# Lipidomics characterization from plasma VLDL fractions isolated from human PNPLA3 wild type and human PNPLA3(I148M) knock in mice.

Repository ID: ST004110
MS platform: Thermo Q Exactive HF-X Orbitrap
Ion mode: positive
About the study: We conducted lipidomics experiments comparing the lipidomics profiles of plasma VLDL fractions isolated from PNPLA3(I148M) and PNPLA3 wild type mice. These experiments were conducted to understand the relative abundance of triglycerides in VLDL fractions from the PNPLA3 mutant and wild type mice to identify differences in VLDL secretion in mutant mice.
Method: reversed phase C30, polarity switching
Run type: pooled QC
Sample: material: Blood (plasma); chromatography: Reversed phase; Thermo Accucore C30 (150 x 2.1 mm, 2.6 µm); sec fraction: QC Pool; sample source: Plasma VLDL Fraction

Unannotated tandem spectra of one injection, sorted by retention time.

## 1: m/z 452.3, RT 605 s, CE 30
strong (>30%): 74.7 221.6 221.6
medium (5-30%): 58.7 85.9 92.8 109.4 137.4 190.2 301.5

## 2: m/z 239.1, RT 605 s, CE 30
strong (>30%): 222.4
medium (5-30%): 65.5 68.2 77.3 79.2 92.7 105.2 105.8 115.3 198.6

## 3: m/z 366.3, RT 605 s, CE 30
strong (>30%): 70.9 223.3 301.5
medium (5-30%): 65.3 68.1 68.2 77.2 98.1 149.5 231.9

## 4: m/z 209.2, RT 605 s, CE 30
strong (>30%): 60.5 62.8 62.8 66.1 95.4 130.2 131.9 154.6 180.6 199.6

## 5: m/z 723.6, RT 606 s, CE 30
strong (>30%): 221.7
medium (5-30%): 65.5 74.0 96.8 171.0 301.5 324.2 446.0 480.1 614.6

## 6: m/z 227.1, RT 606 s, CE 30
strong (>30%): 56.1 58.1 73.9 80.6 86.6 105.5 130.4 136.6 225.4 225.4

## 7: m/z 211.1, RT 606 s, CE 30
strong (>30%): 57.7 61.1 67.0 69.2 98.2 98.4 140.5 174.7 183.1 183.2

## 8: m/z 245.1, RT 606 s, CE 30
strong (>30%): 71.1 221.4 221.4
medium (5-30%): 62.9 75.8 77.4 95.4 155.9 173.2 206.4

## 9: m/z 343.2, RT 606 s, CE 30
strong (>30%): 221.1
medium (5-30%): 63.0 68.1 71.0 74.1 98.9 146.4 183.9 298.0 301.5

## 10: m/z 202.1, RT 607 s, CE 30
strong (>30%): 65.1 65.3 65.4 68.2 74.1 102.1 106.5 106.7 148.6 173.2

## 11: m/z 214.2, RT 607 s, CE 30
strong (>30%): 62.8 65.4 65.4 65.4 68.0 80.5 86.2 132.0 133.0 190.8

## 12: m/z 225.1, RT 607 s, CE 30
strong (>30%): 50.9 61.2 68.6 68.6 85.2 89.0 133.0 224.9

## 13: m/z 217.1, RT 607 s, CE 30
strong (>30%): 58.8 63.0 65.4 65.5 68.2 68.2 84.6 88.6 106.8 136.9

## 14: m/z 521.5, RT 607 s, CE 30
strong (>30%): 220.8
medium (5-30%): 62.9 63.0 77.4 132.5 233.9 301.5 301.5 370.6 467.0

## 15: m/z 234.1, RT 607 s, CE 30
strong (>30%): 52.0 68.6 71.5 98.0 120.8 136.4 189.8 216.6 224.7 224.7

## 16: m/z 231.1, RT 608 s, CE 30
strong (>30%): 74.0 183.0 223.9
medium (5-30%): 53.8 65.5 71.4 79.8 80.3 121.8 202.7

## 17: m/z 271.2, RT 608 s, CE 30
strong (>30%): 60.4 61.7 62.9 65.3 67.9 68.1 73.9 84.5 224.9 248.7

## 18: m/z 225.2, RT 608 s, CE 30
strong (>30%): 64.1 65.3 65.4 65.4 77.3 81.7 105.8 124.5 125.3 225.4

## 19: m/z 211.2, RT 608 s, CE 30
strong (>30%): 52.5 53.6 56.6 62.8 62.8 66.2 114.9 130.4 175.9 190.6

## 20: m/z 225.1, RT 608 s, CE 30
strong (>30%): 221.5
medium (5-30%): 56.5 65.4 68.1 77.6 95.8 100.1 127.1 157.8 172.2

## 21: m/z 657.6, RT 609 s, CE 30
strong (>30%): 58.5 65.8 67.0 68.1 119.3 223.9 224.0 301.5 519.3 643.0

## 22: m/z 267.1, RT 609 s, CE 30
strong (>30%): 53.1 62.8 65.3 68.0 70.9 72.6 159.1 214.1 219.1 225.7

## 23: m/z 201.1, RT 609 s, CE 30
strong (>30%): 51.2 65.3 65.4 66.4 71.0 80.7 84.5 84.5 120.0 171.4

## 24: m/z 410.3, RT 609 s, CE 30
strong (>30%): 221.9 301.5
medium (5-30%): 61.0 61.0 61.0 65.9 86.4 117.9 151.7 321.6

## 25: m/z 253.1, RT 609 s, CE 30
strong (>30%): 221.3
medium (5-30%): 66.0 68.2 74.2 91.9 121.5 122.0 151.1 164.5 222.0

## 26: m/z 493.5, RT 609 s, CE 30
strong (>30%): 62.8 65.4 65.5 71.0 74.1 129.4 142.9 198.7 224.3 301.5

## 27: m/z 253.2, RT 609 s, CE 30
strong (>30%): 62.8 68.1 68.1 70.9 73.8 80.7 80.7 84.4 227.5 234.7

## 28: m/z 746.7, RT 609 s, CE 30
strong (>30%): 223.4
medium (5-30%): 62.8 65.3 68.0 91.1 98.1 107.0 137.5 184.0 391.8

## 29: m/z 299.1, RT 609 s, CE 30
strong (>30%): 60.1 63.5 65.4 65.8 165.4 171.9 198.8 223.3 223.4 296.6

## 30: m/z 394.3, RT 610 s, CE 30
strong (>30%): 65.4 65.4 68.1 68.1 70.9 87.4 225.6 225.6 233.4 255.7
